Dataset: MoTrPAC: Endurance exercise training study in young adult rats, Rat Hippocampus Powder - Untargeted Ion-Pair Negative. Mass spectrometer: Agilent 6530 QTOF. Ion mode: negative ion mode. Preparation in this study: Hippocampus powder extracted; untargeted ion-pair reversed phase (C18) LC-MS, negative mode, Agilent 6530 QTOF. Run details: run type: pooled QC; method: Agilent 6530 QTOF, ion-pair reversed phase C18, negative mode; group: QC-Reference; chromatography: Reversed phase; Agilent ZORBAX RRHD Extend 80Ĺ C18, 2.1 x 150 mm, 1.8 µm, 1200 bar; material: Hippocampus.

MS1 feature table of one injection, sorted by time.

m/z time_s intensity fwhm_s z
972.030 872 1.1e3 7 -
1007.032 872 1.0e3 9 -
1029.034 872 1.0e3 11 -
919.019 872 9.0e2 9 -
544.267 873 3.0e3 11 -
1120.015 873 2.1e3 9 -
486.863 873 1.9e3 11 -
1146.012 873 1.9e3 11 -
1194.013 873 1.8e3 11 -
1094.026 873 1.7e3 10 -
1060.008 873 1.6e3 11 -
1100.010 873 1.6e3 11 -
731.604 873 1.4e3 13 -
998.004 873 1.4e3 13 -
1057.008 873 1.1e3 9 -
556.965 873 9.9e2 19 -
1073.022 873 9.8e2 17 -
888.004 873 8.7e2 8 -
582.337 874 2.8e3 7 -
603.315 874 2.3e3 6 -
1062.019 874 2.0e3 15 -
112.986 874 2.0e3 24 -
1172.037 874 1.9e3 16 -
491.323 874 1.8e3 36 -
1118.028 874 1.6e3 11 1
1106.035 874 1.6e3 18 -
966.023 874 1.5e3 7 -
898.005 874 1.2e3 25 -
1079.018 874 1.2e3 15 -
975.015 874 1.1e3 15 -
951.023 874 8.4e2 7 -
611.364 875 2.0e3 9 -
570.317 875 1.8e3 9 -
1190.023 875 1.8e3 20 -
991.996 875 1.8e3 14 -
1050.018 875 1.7e3 15 -
542.304 875 1.7e3 11 -
1036.008 875 1.4e3 10 -
1137.018 875 1.3e3 10 -
727.573 875 1.3e3 13 -
1091.004 875 1.2e3 23 -
1067.028 875 1.2e3 9 -
1041.008 875 1.1e3 9 -
960.005 875 1.1e3 11 -
811.579 875 1.0e3 10 -
511.008 875 1.0e3 6 -
573.354 875 9.4e2 9 -
490.360 875 9.2e2 7 -
309.174 876 3.4e3 7 -
498.301 876 1.6e3 9 -
988.013 876 1.4e3 16 -
1177.041 876 1.3e3 11 -
912.030 876 1.1e3 8 -
1019.029 876 8.6e2 9 -
1148.024 877 1.8e3 15 -
1092.017 877 1.5e3 7 -
1054.014 877 1.3e3 16 -
1122.995 877 1.2e3 8 -
1129.021 877 1.1e3 13 -
551.019 877 1.0e3 6 -
478.139 878 3.3e3 4 -
475.164 878 3.2e3 6 -
560.140 878 1.7e3 6 1
1108.030 878 1.7e3 18 -
632.295 878 1.3e3 7 -
648.312 878 1.1e3 9 -
399.323 878 1.0e3 35 -
939.010 878 8.8e2 8 -
1017.025 878 8.8e2 17 -
468.282 880 1.5e3 14 -
558.291 880 1.1e3 17 -
1111.017 880 9.4e2 4 -
1087.025 880 8.9e2 8 -
63.993 880 8.6e2 31 -
1070.214 881 3.1e3 4 1
482.127 881 3.0e3 4 -
567.105 881 2.8e3 5 1
1155.190 881 2.2e3 4 -
647.328 881 2.1e3 4 -
1098.034 881 1.5e3 7 -
1094.034 881 1.2e3 7 -
1160.041 881 1.2e3 8 -
1064.026 881 1.2e3 6 -
882.617 881 1.2e3 16 -
1132.041 881 1.2e3 11 1
732.306 881 1.1e3 4 -
602.333 881 1.1e3 8 -
1143.036 881 1.1e3 11 -
512.309 881 9.5e2 4 -
962.018 881 9.0e2 11 -
1109.032 881 9.0e2 4 -
394.174 882 2.5e3 4 -
586.327 882 1.9e3 11 -
557.178 882 1.7e3 7 -
737.059 882 1.7e3 7 -
199.170 882 1.6e3 4 -
1054.029 882 1.4e3 6 -
1162.023 882 1.3e3 11 1
1080.030 882 1.3e3 8 1
1178.034 882 1.3e3 5 1
1122.039 882 1.2e3 8 -
574.306 882 1.1e3 6 -
1126.034 882 1.1e3 12 -
1188.030 882 1.0e3 16 -
1060.028 882 1.0e3 9 -
1171.026 882 1.0e3 14 -
1100.037 882 9.8e2 6 -
571.336 882 9.4e2 9 -
618.298 882 9.2e2 20 -
952.022 882 9.2e2 8 -
996.021 882 9.1e2 9 -
382.129 882 8.6e2 17 -
397.226 883 2.9e3 5 -
822.612 883 1.9e3 27 -
600.336 883 1.4e3 6 -
402.298 883 1.3e3 14 -
1124.034 883 1.3e3 9 -
1140.034 883 1.1e3 12 -
1040.022 883 9.8e2 13 -
1112.033 883 9.5e2 9 -
1030.023 883 9.3e2 11 -
974.021 883 8.9e2 7 -
526.316 884 3.1e3 6 1
485.279 884 1.7e3 7 -
528.475 884 1.7e3 7 -
914.071 884 1.5e3 4 -
1084.028 884 1.5e3 15 -
1144.038 884 1.4e3 11 -
953.041 884 1.3e3 20 -
911.002 884 1.2e3 17 -
638.984 884 1.1e3 26 -
970.021 884 8.6e2 13 -
810.601 885 2.7e3 20 -
441.254 885 2.0e3 6 -
727.642 885 1.8e3 27 1
789.243 885 1.7e3 5 -
874.222 885 1.7e3 5 -
1123.010 885 1.5e3 13 -
231.943 885 1.5e3 26 -
959.200 885 1.5e3 4 -
787.612 885 1.1e3 27 -
1129.153 885 9.6e2 4 -
656.832 886 3.3e3 18 -
1166.696 886 3.3e3 8 -
996.741 886 3.3e3 21 -
571.854 886 2.9e3 10 -
1038.022 886 2.1e3 14 -
387.026 886 1.8e3 27 -
701.293 886 1.7e3 4 -
579.305 886 1.4e3 7 -
573.319 886 1.4e3 17 -
868.064 886 1.2e3 15 -
472.340 886 1.1e3 13 -
568.268 886 1.0e3 7 -
1094.014 886 8.4e2 8 -
489.366 887 2.3e3 13 -
595.290 887 1.6e3 4 -
316.921 887 1.5e3 10 -
576.330 887 1.3e3 6 -
954.016 887 9.2e2 5 -
999.253 887 9.2e2 12 -
1084.224 887 9.2e2 9 -
629.246 888 2.2e3 6 -
666.097 888 2.2e3 12 1
829.295 888 1.9e3 12 1
732.623 888 1.3e3 16 -
1154.019 888 1.1e3 16 -
531.273 889 2.7e3 4 -
667.626 889 2.2e3 27 1
1006.011 889 1.5e3 14 -
654.305 889 1.5e3 8 -
571.193 889 1.4e3 10 -
558.298 889 1.3e3 18 -
587.376 889 1.2e3 8 -
922.030 889 1.1e3 12 -
823.615 889 1.0e3 25 -
806.621 889 1.0e3 22 -
928.289 890 3.1e3 10 1
489.191 890 2.8e3 10 1
1098.244 890 2.0e3 10 1
852.582 890 1.9e3 9 1
1183.221 890 1.7e3 10 1
731.623 890 1.7e3 27 -
744.319 890 1.4e3 13 -
659.342 890 1.4e3 16 -
914.274 890 1.4e3 16 -
621.393 890 1.2e3 10 -
542.305 890 1.2e3 26 -
388.180 890 1.0e3 11 -
392.977 890 8.9e2 6 -
386.238 891 3.4e3 6 -
492.165 891 3.0e3 11 -
520.268 891 2.1e3 5 -
378.157 891 2.0e3 5 -
574.169 891 1.8e3 12 -
577.141 891 1.7e3 8 -
868.561 891 1.5e3 6 -
656.172 891 1.4e3 7 -
477.951 891 1.3e3 26 -
471.264 891 1.1e3 17 -
1056.014 891 1.0e3 7 -
633.282 891 1.0e3 9 -
1092.000 891 9.7e2 10 -
903.475 891 9.4e2 6 -
1122.023 891 9.3e2 12 -
1013.267 892 2.8e3 10 -
507.273 892 2.7e3 6 -
826.469 892 2.0e3 4 -
818.501 892 1.9e3 7 1
928.087 892 1.8e3 4 -
637.361 892 1.6e3 15 -
646.294 892 1.1e3 8 -
811.598 892 1.1e3 30 -
313.165 892 9.8e2 13 -
570.328 893 2.2e3 8 1
810.238 893 1.2e3 6 -
1164.022 893 1.2e3 14 -
848.455 893 1.1e3 9 1
100.934 893 8.9e2 20 -
751.275 894 2.4e3 6 -
929.492 894 1.6e3 5 -
1184.423 894 1.1e3 7 -
662.119 894 1.0e3 10 -
1099.450 894 9.1e2 13 -
644.353 894 9.0e2 6 -
751.076 895 1.9e3 11 -
467.307 895 1.5e3 6 -
609.254 895 1.0e3 9 -
716.324 895 1.0e3 9 -
415.351 895 9.6e2 13 -
845.316 895 9.6e2 8 -
930.291 895 8.9e2 7 -
646.332 895 8.9e2 15 -
637.305 895 8.5e2 6 -
1182.016 895 8.4e2 6 -
435.210 896 2.1e3 5 -
631.344 896 1.7e3 6 -
836.052 896 1.7e3 14 1
659.145 896 1.1e3 10 -
708.348 897 1.4e3 8 -
799.273 897 1.3e3 6 -
711.324 897 1.1e3 4 -
594.299 897 1.1e3 7 -
884.253 897 1.1e3 5 -
303.233 897 1.0e3 4 -
411.244 897 1.0e3 5 -
969.228 897 9.6e2 4 -
593.371 897 8.6e2 5 -
493.338 898 3.2e3 27 -
953.492 898 2.7e3 5 1
714.298 898 2.1e3 5 -
755.210 898 1.8e3 12 -
279.233 898 1.7e3 8 -
1038.472 898 1.6e3 6 -
840.187 898 1.5e3 5 -
141.017 898 1.4e3 22 -
1123.452 898 1.3e3 4 1
548.319 899 3.2e3 6 -
772.302 899 2.3e3 6 -
582.282 899 2.2e3 10 -
1043.610 899 1.9e3 4 1
670.232 899 1.9e3 6 -
766.352 899 1.8e3 6 1
486.875 899 1.8e3 10 -
925.167 899 1.1e3 5 -
1172.651 899 9.2e2 4 -
788.615 899 8.8e2 22 -
939.480 899 8.5e2 5 -
769.327 900 2.3e3 6 1
528.303 900 2.1e3 4 -
857.280 900 1.8e3 4 -
475.329 900 1.7e3 11 -
854.303 900 1.4e3 5 -
967.513 900 1.3e3 4 -
942.101 900 1.3e3 4 -
545.291 900 1.2e3 10 -
851.332 900 1.1e3 5 -
1145.678 900 1.1e3 4 -
1071.483 900 1.0e3 4 -
516.967 900 1.0e3 26 -
942.255 900 9.8e2 5 -
882.533 901 2.4e3 7 1
1121.677 901 1.6e3 4 1
568.346 901 1.1e3 19 -
677.404 901 1.1e3 4 -
585.460 901 1.0e3 8 -
745.327 902 3.2e3 6 1
844.517 902 2.8e3 6 -
143.991 902 2.4e3 11 -
564.336 902 1.8e3 6 -
1019.613 902 1.6e3 6 -
561.256 902 1.6e3 7 -
995.611 902 1.6e3 4 -
1182.656 902 1.4e3 5 -
630.515 902 8.7e2 11 -
1176.162 903 3.3e3 7 1
1097.678 903 2.9e3 4 1
504.311 903 2.2e3 6 -
830.500 903 1.9e3 6 -
833.279 903 1.9e3 7 1
447.215 903 1.6e3 4 -
830.305 903 1.6e3 6 1
827.328 903 1.5e3 6 -
510.160 903 1.1e3 6 -
636.009 903 1.1e3 25 -
1047.484 903 1.1e3 6 -
918.255 903 1.0e3 6 -
912.307 903 9.1e2 4 -
585.349 903 8.8e2 22 -
824.354 903 8.5e2 5 -
421.204 904 3.3e3 6 -
1028.488 904 2.0e3 6 1
503.206 904 1.8e3 6 -
519.366 904 1.8e3 4 -
1113.467 904 1.8e3 5 -
554.007 904 1.5e3 27 -
390.312 904 1.5e3 10 -
598.969 904 1.4e3 5 -
1019.020 904 1.4e3 7 -
915.283 904 1.3e3 5 -
506.183 904 1.2e3 6 -
679.110 905 3.3e3 6 -
849.065 905 2.1e3 7 -
934.043 905 1.9e3 5 -
433.236 905 1.7e3 5 -
1104.000 905 1.4e3 6 1
551.034 905 1.3e3 27 -
601.408 905 1.0e3 7 -
568.314 905 9.7e2 14 -
483.273 905 9.2e2 7 -
647.328 905 8.9e2 7 -
498.312 905 8.4e2 12 -
472.003 906 3.0e3 5 -
764.088 906 2.5e3 6 -
307.195 906 2.5e3 5 -
469.029 906 2.3e3 17 -
390.001 906 1.6e3 10 -
765.340 906 1.3e3 6 -
526.458 906 1.1e3 4 -
628.314 909 2.9e3 5 -
606.280 909 1.9e3 5 -
835.473 909 1.8e3 5 -
640.280 909 1.7e3 5 -
510.292 911 1.0e3 6 -
569.316 911 9.6e2 9 -
956.118 911 9.0e2 6 -
496.312 912 3.1e3 9 1
667.624 912 2.0e3 27 -
401.899 912 1.8e3 6 -
474.978 912 1.8e3 8 -
570.332 912 1.7e3 15 -
598.971 912 1.4e3 7 -
868.062 912 1.3e3 8 -
628.358 912 1.2e3 7 -
638.985 912 1.1e3 6 -
921.230 912 1.1e3 5 -
953.043 912 1.0e3 5 -
677.998 912 9.8e2 7 -
718.411 912 9.0e2 5 -
63.994 912 8.7e2 10 -
836.254 913 2.0e3 4 -
595.996 913 1.7e3 5 -
410.163 913 1.6e3 5 -
465.224 913 1.4e3 4 -
475.329 913 1.3e3 6 -
493.338 913 1.2e3 8 -
1122.999 913 1.2e3 5 -
732.617 913 1.0e3 32 -
352.243 913 8.9e2 6 -
1166.696 914 3.3e3 6 -
546.300 914 3.3e3 5 -
571.854 914 2.9e3 6 -
719.273 914 2.2e3 6 -
468.199 914 2.1e3 5 -
666.300 914 2.0e3 6 1
692.315 914 1.9e3 5 -
486.876 914 1.8e3 6 -
461.367 914 1.7e3 7 -
974.203 914 1.6e3 4 -
543.368 914 1.4e3 5 -
947.249 914 1.2e3 4 -
886.211 914 1.2e3 5 -
777.292 914 1.1e3 5 -
1038.017 914 1.0e3 5 -
1056.171 914 1.0e3 6 -
468.284 914 1.0e3 7 -
788.615 914 1.0e3 25 -
680.974 914 1.0e3 5 -
924.371 914 9.3e2 4 -
542.301 914 8.4e2 21 -
469.285 915 2.8e3 5 -
460.283 915 2.6e3 7 1
923.246 915 1.9e3 3 -
686.366 915 1.7e3 4 -
862.269 915 1.4e3 5 -
377.194 915 1.3e3 10 -
689.340 915 1.3e3 4 -
1059.185 915 1.3e3 4 -
838.269 915 1.3e3 5 -
543.324 915 1.3e3 5 -
